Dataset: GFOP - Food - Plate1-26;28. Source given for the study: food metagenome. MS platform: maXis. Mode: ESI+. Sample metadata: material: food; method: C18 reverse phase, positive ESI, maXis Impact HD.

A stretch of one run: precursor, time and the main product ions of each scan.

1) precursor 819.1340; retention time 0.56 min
  [622.030, 1.00]
  [181.085, 0.84]
  [198.112, 0.42]
  [623.032, 0.15]
  [182.089, 0.08]
  [199.117, 0.05]
  [624.035, 0.03]
  [183.093, 0.02]

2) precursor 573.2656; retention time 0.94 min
  [188.070, 1.00]
  [205.097, 0.33]
  [189.073, 0.12]
  [146.060, 0.07]
  [206.100, 0.04]
  [159.088, 0.03]
  [144.079, 0.02]
  [190.077, 0.01]

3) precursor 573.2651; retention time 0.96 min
  [188.070, 1.00]
  [205.096, 0.32]
  [189.073, 0.15]
  [146.059, 0.10]
  [206.100, 0.03]
  [159.089, 0.03]
  [144.081, 0.03]
  [337.104, 0.02]
  [170.059, 0.01]
  [205.052, 0.01]

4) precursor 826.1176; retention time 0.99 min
  [622.029, 1.00]
  [188.070, 0.26]
  [623.028, 0.16]
  [205.096, 0.16]
  [203.050, 0.04]
  [189.073, 0.03]
  [540.009, 0.03]
  [206.100, 0.02]
  [624.024, 0.02]

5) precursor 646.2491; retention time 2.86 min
  [285.123, 1.00]
  [303.134, 0.45]
  [267.114, 0.37]
  [304.136, 0.12]
  [286.127, 0.12]
  [268.115, 0.07]
  [644.014, 0.07]
  [241.135, 0.04]
  [465.193, 0.04]
  [285.078, 0.03]

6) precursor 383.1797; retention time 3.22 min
  [164.070, 1.00]
  [182.081, 0.36]
  [136.075, 0.23]
  [165.074, 0.09]
  [110.062, 0.05]
  [126.056, 0.05]
  [259.104, 0.03]
  [207.138, 0.03]
  [183.084, 0.03]
  [149.094, 0.03]

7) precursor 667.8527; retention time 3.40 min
  [622.029, 1.00]
  [347.076, 0.30]
  [667.850, 0.19]
  [112.075, 0.17]
  [140.068, 0.15]
  [623.033, 0.11]
  [137.061, 0.10]
  [311.127, 0.10]
  [195.100, 0.08]
  [157.097, 0.07]

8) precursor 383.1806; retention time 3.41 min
  [164.070, 1.00]
  [182.081, 0.18]
  [136.075, 0.12]
  [165.072, 0.09]
  [110.061, 0.06]
  [271.106, 0.04]
  [183.077, 0.04]

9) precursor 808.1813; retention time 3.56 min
  [479.139, 1.00]
  [333.059, 0.43]
  [414.079, 0.24]
  [363.059, 0.20]
  [133.050, 0.15]
  [115.038, 0.15]
  [480.136, 0.13]
  [219.020, 0.12]
  [347.093, 0.12]
  [145.049, 0.09]

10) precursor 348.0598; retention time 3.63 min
  [333.060, 1.00]
  [318.036, 0.69]
  [334.064, 0.15]
  [237.029, 0.13]
  [98.977, 0.10]
  [219.017, 0.10]
  [319.039, 0.09]
  [177.005, 0.07]
  [128.986, 0.05]
  [158.996, 0.05]

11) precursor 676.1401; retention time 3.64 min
  [333.061, 1.00]
  [347.095, 0.78]
  [363.059, 0.24]
  [219.018, 0.24]
  [348.061, 0.23]
  [334.061, 0.19]
  [158.995, 0.12]
  [245.032, 0.11]
  [177.005, 0.10]
  [203.024, 0.09]

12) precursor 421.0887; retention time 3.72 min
  [299.056, 1.00]
  [347.075, 0.86]
  [219.018, 0.36]
  [237.028, 0.36]
  [332.050, 0.35]
  [177.006, 0.33]
  [201.008, 0.25]
  [158.996, 0.23]
  [203.025, 0.13]
  [348.079, 0.12]

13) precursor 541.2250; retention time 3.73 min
  [541.224, 1.00]
  [539.267, 0.19]
  [189.127, 0.02]
  [409.186, 0.02]
  [145.053, 0.02]
  [335.089, 0.01]

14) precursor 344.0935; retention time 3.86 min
  [332.053, 1.00]
  [177.004, 0.16]
  [331.044, 0.14]
  [317.029, 0.14]
  [158.997, 0.09]
  [333.056, 0.09]
  [147.115, 0.09]
  [162.991, 0.08]
  [261.037, 0.07]
  [263.095, 0.07]

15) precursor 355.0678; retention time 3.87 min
  [347.077, 1.00]
  [332.052, 0.80]
  [348.078, 0.17]
  [237.027, 0.16]
  [219.016, 0.11]
  [201.007, 0.10]
  [158.996, 0.10]
  [177.005, 0.10]
  [98.976, 0.10]
  [333.052, 0.10]

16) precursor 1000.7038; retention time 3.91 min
  [136.075, 1.00]
  [1000.704, 0.62]
  [297.118, 0.39]
  [995.032, 0.22]
  [240.098, 0.22]
  [995.366, 0.16]
  [994.697, 0.16]
  [991.373, 0.14]
  [991.704, 0.13]
  [995.699, 0.13]

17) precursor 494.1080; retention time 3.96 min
  [147.043, 1.00]
  [439.058, 0.57]
  [347.076, 0.41]
  [421.046, 0.30]
  [365.053, 0.29]
  [333.058, 0.23]
  [295.048, 0.22]
  [348.077, 0.21]
  [219.017, 0.17]
  [197.118, 0.17]

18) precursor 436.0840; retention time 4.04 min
  [177.054, 1.00]
  [425.038, 0.68]
  [145.027, 0.46]
  [407.030, 0.37]
  [333.059, 0.36]
  [410.015, 0.18]
  [426.045, 0.16]
  [318.034, 0.14]
  [178.057, 0.13]
  [117.032, 0.08]

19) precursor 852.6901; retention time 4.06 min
  [523.139, 1.00]
  [177.053, 0.73]
  [333.060, 0.19]
  [524.151, 0.17]
  [339.106, 0.12]
  [686.665, 0.11]
  [686.165, 0.09]
  [353.052, 0.07]
  [521.091, 0.07]
  [539.102, 0.06]

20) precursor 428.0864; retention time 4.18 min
  [147.044, 1.00]
  [421.045, 0.43]
  [347.077, 0.33]
  [332.054, 0.18]
  [424.030, 0.16]
  [119.050, 0.12]
  [148.046, 0.11]
  [348.076, 0.08]
  [422.041, 0.07]
  [219.017, 0.06]

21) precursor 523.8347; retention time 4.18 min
  [347.076, 1.00]
  [345.061, 0.17]
  [348.079, 0.17]
  [332.049, 0.06]
  [335.093, 0.06]
  [346.061, 0.03]
  [331.046, 0.03]
  [226.154, 0.03]
  [349.081, 0.03]
  [213.123, 0.02]

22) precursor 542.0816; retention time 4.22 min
  [347.075, 1.00]
  [439.053, 0.55]
  [421.045, 0.25]
  [348.080, 0.19]
  [332.050, 0.12]
  [440.061, 0.11]
  [369.058, 0.07]
  [422.048, 0.07]
  [403.032, 0.06]
  [331.049, 0.06]

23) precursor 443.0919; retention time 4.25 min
  [177.054, 1.00]
  [439.054, 0.52]
  [145.027, 0.46]
  [421.045, 0.40]
  [347.075, 0.36]
  [440.063, 0.15]
  [117.033, 0.12]
  [424.035, 0.11]
  [178.058, 0.11]
  [158.996, 0.10]

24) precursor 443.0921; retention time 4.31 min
  [177.055, 1.00]
  [347.076, 0.79]
  [145.028, 0.55]
  [332.052, 0.26]
  [421.043, 0.22]
  [439.058, 0.22]
  [348.079, 0.22]
  [219.016, 0.20]
  [178.058, 0.19]
  [237.028, 0.16]

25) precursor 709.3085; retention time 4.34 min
  [520.209, 1.00]
  [552.234, 0.58]
  [521.211, 0.33]
  [553.237, 0.20]
  [367.129, 0.13]
  [355.129, 0.08]
  [627.246, 0.06]
  [522.211, 0.06]
  [488.182, 0.05]
  [554.242, 0.05]

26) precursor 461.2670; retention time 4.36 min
  [301.070, 1.00]
  [286.044, 0.15]
  [302.070, 0.14]
  [175.145, 0.03]
  [135.117, 0.03]
  [411.291, 0.03]
  [303.056, 0.03]

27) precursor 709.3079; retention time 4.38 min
  [520.206, 1.00]
  [552.232, 0.52]
  [521.212, 0.40]
  [367.126, 0.15]
  [553.235, 0.13]
  [627.242, 0.08]
  [355.126, 0.08]
  [522.212, 0.07]
  [492.213, 0.07]
  [488.180, 0.06]

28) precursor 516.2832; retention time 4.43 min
  [343.044, 1.00]
  [516.284, 0.38]
  [344.047, 0.11]
  [513.275, 0.06]
  [513.780, 0.05]
  [133.084, 0.04]
  [337.103, 0.03]
  [315.050, 0.03]
  [144.079, 0.03]
  [177.057, 0.03]

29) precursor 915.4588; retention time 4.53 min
  [397.310, 1.00]
  [415.321, 0.50]
  [398.314, 0.27]
  [416.323, 0.15]
  [379.300, 0.07]
  [141.018, 0.05]
  [285.185, 0.05]
  [399.317, 0.05]
  [145.049, 0.04]
  [163.059, 0.03]

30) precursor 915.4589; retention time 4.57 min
  [397.311, 1.00]
  [415.321, 0.68]
  [398.314, 0.28]
  [416.325, 0.21]
  [559.364, 0.08]
  [577.376, 0.08]
  [141.017, 0.06]
  [413.304, 0.05]
  [395.295, 0.05]
  [145.049, 0.04]

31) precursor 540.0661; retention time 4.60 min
  [345.060, 1.00]
  [437.039, 0.63]
  [419.030, 0.28]
  [346.065, 0.24]
  [330.036, 0.21]
  [438.044, 0.09]
  [401.017, 0.07]
  [367.041, 0.07]
  [420.032, 0.06]
  [461.040, 0.06]

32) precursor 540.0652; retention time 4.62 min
  [345.060, 1.00]
  [437.039, 0.49]
  [419.028, 0.24]
  [346.064, 0.19]
  [330.035, 0.17]
  [438.042, 0.09]
  [401.018, 0.07]
  [367.041, 0.06]
  [331.040, 0.06]
  [347.071, 0.05]

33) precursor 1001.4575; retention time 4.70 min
  [397.310, 1.00]
  [415.321, 0.40]
  [398.312, 0.27]
  [416.322, 0.12]
  [663.375, 0.08]
  [379.297, 0.07]
  [645.364, 0.06]
  [559.365, 0.06]
  [395.293, 0.05]
  [285.184, 0.05]

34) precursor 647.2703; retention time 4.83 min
  [448.187, 1.00]
  [283.143, 0.94]
  [303.134, 0.51]
  [474.167, 0.32]
  [449.190, 0.25]
  [150.089, 0.25]
  [146.060, 0.24]
  [285.123, 0.16]
  [284.146, 0.15]
  [611.251, 0.15]

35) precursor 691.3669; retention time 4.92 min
  [425.303, 1.00]
  [285.183, 0.55]
  [426.310, 0.29]
  [305.113, 0.28]
  [287.101, 0.27]
  [443.317, 0.24]
  [407.293, 0.24]
  [286.190, 0.15]
  [387.152, 0.12]
  [397.312, 0.09]

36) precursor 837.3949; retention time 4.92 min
  [395.295, 1.00]
  [397.310, 0.46]
  [396.297, 0.38]
  [413.307, 0.18]
  [285.183, 0.16]
  [398.314, 0.07]
  [415.315, 0.04]
  [127.039, 0.04]
  [286.188, 0.04]
  [414.308, 0.04]

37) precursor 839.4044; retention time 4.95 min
  [397.311, 1.00]
  [398.315, 0.34]
  [395.295, 0.31]
  [379.300, 0.15]
  [399.318, 0.12]
  [145.050, 0.10]
  [231.051, 0.10]
  [396.299, 0.10]
  [415.316, 0.08]
  [249.062, 0.08]

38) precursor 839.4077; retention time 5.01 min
  [397.311, 1.00]
  [398.311, 0.27]
  [415.321, 0.24]
  [395.292, 0.10]
  [416.324, 0.09]
  [145.050, 0.08]
  [127.038, 0.07]
  [399.322, 0.07]
  [249.063, 0.06]
  [285.184, 0.05]

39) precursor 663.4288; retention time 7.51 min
  [663.430, 1.00]
  [519.405, 0.15]
  [661.453, 0.13]
  [622.022, 0.08]
  [520.410, 0.05]
  [149.129, 0.04]
  [227.199, 0.04]

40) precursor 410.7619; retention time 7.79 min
  [337.206, 1.00]
  [319.196, 0.19]
  [355.216, 0.14]
  [338.207, 0.13]
  [184.075, 0.10]
  [163.018, 0.09]
  [198.968, 0.06]
  [124.997, 0.05]
  [172.953, 0.05]
  [190.962, 0.05]

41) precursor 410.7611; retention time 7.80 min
  [337.206, 1.00]
  [338.208, 0.18]
  [319.194, 0.17]
  [355.214, 0.16]
  [163.016, 0.16]
  [184.073, 0.06]
  [124.997, 0.06]
  [154.941, 0.05]
  [172.953, 0.04]
  [180.959, 0.04]

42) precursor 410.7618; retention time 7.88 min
  [337.204, 1.00]
  [355.215, 0.17]
  [319.194, 0.16]
  [338.207, 0.16]
  [163.014, 0.10]
  [184.073, 0.10]
  [125.000, 0.09]
  [86.097, 0.07]
  [198.967, 0.06]
  [356.222, 0.05]

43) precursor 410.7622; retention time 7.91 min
  [337.205, 1.00]
  [319.194, 0.20]
  [355.215, 0.18]
  [338.208, 0.15]
  [163.015, 0.09]
  [125.000, 0.09]
  [86.097, 0.06]
  [184.072, 0.05]
  [356.218, 0.05]
  [198.967, 0.04]

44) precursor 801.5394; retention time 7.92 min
  [621.485, 1.00]
  [146.982, 0.97]
  [745.479, 0.88]
  [502.331, 0.61]
  [599.506, 0.58]
  [184.072, 0.41]
  [622.493, 0.36]
  [746.485, 0.26]
  [600.504, 0.19]
  [801.539, 0.18]

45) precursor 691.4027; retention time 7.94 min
  [691.404, 1.00]
  [519.291, 0.10]
  [413.180, 0.05]
  [502.330, 0.05]
  [547.476, 0.04]

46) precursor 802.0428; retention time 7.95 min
  [621.485, 1.00]
  [745.476, 0.87]
  [146.981, 0.71]
  [502.330, 0.59]
  [599.505, 0.35]
  [184.072, 0.32]
  [622.488, 0.31]
  [746.485, 0.28]
  [503.335, 0.24]
  [600.507, 0.22]

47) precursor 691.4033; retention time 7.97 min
  [691.404, 1.00]
  [519.293, 0.15]
  [413.179, 0.12]
  [155.104, 0.02]
  [229.139, 0.02]
  [547.481, 0.02]

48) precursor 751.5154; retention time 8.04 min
  [751.518, 1.00]
  [184.073, 0.73]
  [613.518, 0.12]
  [599.509, 0.06]
  [600.502, 0.04]
  [135.117, 0.03]
  [247.206, 0.03]
  [502.334, 0.03]
  [614.512, 0.03]
  [569.466, 0.02]

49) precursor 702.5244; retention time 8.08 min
  [561.487, 1.00]
  [562.492, 0.42]
  [133.085, 0.25]
  [177.110, 0.12]
  [337.277, 0.11]
  [503.310, 0.11]
  [184.070, 0.09]
  [299.256, 0.06]
  [123.113, 0.06]
  [109.102, 0.05]

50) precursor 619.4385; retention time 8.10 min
  [619.440, 1.00]
  [540.007, 0.29]
  [558.019, 0.10]
  [477.990, 0.10]
  [475.996, 0.08]
  [455.985, 0.06]
  [413.978, 0.04]
  [393.971, 0.04]
  [415.975, 0.04]
  [541.007, 0.03]

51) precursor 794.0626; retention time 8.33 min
  [184.073, 1.00]
  [782.568, 0.20]
  [146.981, 0.15]
  [621.487, 0.15]
  [502.325, 0.12]
  [745.475, 0.11]
  [664.623, 0.08]
  [599.504, 0.07]
  [665.622, 0.07]
  [783.581, 0.06]

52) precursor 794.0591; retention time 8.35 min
  [184.073, 1.00]
  [502.331, 0.16]
  [621.484, 0.14]
  [782.561, 0.11]
  [146.983, 0.11]
  [745.486, 0.09]
  [664.624, 0.09]
  [783.579, 0.07]
  [746.484, 0.06]
  [665.625, 0.06]

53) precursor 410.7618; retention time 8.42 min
  [337.204, 1.00]
  [355.216, 0.19]
  [338.207, 0.18]
  [319.194, 0.17]
  [163.014, 0.11]
  [86.098, 0.06]
  [184.072, 0.06]
  [124.998, 0.04]
  [180.956, 0.04]
  [216.978, 0.04]

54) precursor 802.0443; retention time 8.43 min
  [621.484, 1.00]
  [146.981, 0.96]
  [745.477, 0.92]
  [599.504, 0.44]
  [746.483, 0.31]
  [622.490, 0.29]
  [502.329, 0.22]
  [600.508, 0.12]
  [184.073, 0.09]
  [465.238, 0.09]

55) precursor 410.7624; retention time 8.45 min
  [337.204, 1.00]
  [338.208, 0.20]
  [319.194, 0.17]
  [355.216, 0.16]
  [163.016, 0.12]
  [124.998, 0.08]
  [86.099, 0.08]
  [339.207, 0.06]
  [184.072, 0.05]
  [356.221, 0.05]

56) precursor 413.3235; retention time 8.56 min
  [337.205, 1.00]
  [413.324, 0.96]
  [319.193, 0.23]
  [338.208, 0.19]
  [355.215, 0.14]
  [163.015, 0.12]
  [184.071, 0.05]
  [124.999, 0.05]
  [86.094, 0.04]
  [356.221, 0.04]

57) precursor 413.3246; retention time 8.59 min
  [337.204, 1.00]
  [338.208, 0.23]
  [319.195, 0.21]
  [413.327, 0.18]
  [355.214, 0.15]
  [216.977, 0.09]
  [163.012, 0.08]
  [124.999, 0.07]
  [184.074, 0.05]
  [339.208, 0.04]

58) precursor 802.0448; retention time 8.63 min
  [621.486, 1.00]
  [146.981, 0.92]
  [745.477, 0.89]
  [599.504, 0.38]
  [622.489, 0.34]
  [746.481, 0.32]
  [502.329, 0.15]
  [600.508, 0.15]
  [86.097, 0.09]
  [184.073, 0.09]

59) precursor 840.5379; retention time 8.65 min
  [184.073, 1.00]
  [840.540, 0.23]
  [185.075, 0.05]
  [502.329, 0.02]
  [186.081, 0.02]
  [183.809, 0.01]
  [575.506, 0.01]
  [795.500, 0.01]
  [585.483, 0.01]

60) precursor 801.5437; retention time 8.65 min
  [745.479, 1.00]
  [621.486, 0.96]
  [146.981, 0.88]
  [599.504, 0.39]
  [622.489, 0.30]
  [746.483, 0.22]
  [502.329, 0.15]
  [600.508, 0.12]
  [465.237, 0.09]
  [164.992, 0.06]
